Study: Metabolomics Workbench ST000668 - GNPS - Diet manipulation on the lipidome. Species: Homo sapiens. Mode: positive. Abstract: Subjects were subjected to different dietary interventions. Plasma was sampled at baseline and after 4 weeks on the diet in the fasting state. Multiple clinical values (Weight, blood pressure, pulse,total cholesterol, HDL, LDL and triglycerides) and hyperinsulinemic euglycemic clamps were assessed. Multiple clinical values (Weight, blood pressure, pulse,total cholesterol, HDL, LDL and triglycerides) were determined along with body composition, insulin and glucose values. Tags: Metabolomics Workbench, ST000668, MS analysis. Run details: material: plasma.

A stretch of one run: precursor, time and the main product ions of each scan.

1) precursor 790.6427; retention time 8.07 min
184.0731: 70
185.0758: 13
186.0778: 10
313.2727: 8
339.2883: 8
369.3509: 100
577.5168: 87
612.5535: 12
703.5651: 8
738.6038: 56

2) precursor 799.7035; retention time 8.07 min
184.0731: 79
185.0760: 5
186.0780: 3
369.3497: 14
577.5181: 15
738.6038: 14
781.6653: 2
790.6536: 100

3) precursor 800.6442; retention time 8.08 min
184.0733: 100
185.0764: 6
369.3521: 5
577.5145: 8
738.5997: 9
781.6600: 4
782.6710: 2
790.6572: 71

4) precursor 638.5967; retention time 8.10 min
339.2894: 67
369.3506: 3
603.5333: 100
621.5436: 5

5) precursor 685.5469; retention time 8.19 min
262.2520: 35
264.2675: 20
317.2095: 6
369.3505: 23
603.5325: 11
610.5872: 10
628.6007: 100
643.5239: 76
646.6112: 22
685.5554: 12

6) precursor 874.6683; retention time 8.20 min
184.0729: 20
696.5953: 3
816.6746: 100
874.6676: 56

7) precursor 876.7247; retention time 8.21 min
184.0728: 48
547.4701: 6
549.4818: 2
561.4499: 3
613.4793: 6
717.5631: 3
816.6759: 67
823.6740: 3
841.6877: 8
874.6666: 100

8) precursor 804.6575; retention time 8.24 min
184.0735: 52
185.0761: 3
186.0779: 2
783.6718: 2
801.6827: 100

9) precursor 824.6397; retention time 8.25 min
184.0732: 64
640.5980: 4
641.6018: 22
764.5873: 4
765.5933: 50
801.6822: 82
804.5495: 6
804.6900: 100
813.6816: 5
822.0167: 4

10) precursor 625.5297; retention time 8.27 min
59.0622: 5
199.1312: 2
243.2100: 2
369.3499: 100
584.4998: 15
625.5288: 10

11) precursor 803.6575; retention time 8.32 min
184.0734: 100
185.0761: 23
186.0771: 8
369.3510: 38
413.2658: 5
590.5860: 10
685.5547: 5
720.5676: 62
785.6783: 4
786.6315: 4

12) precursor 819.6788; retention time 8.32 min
184.0733: 16
185.0762: 4
720.5661: 4
803.6885: 100
819.6781: 14
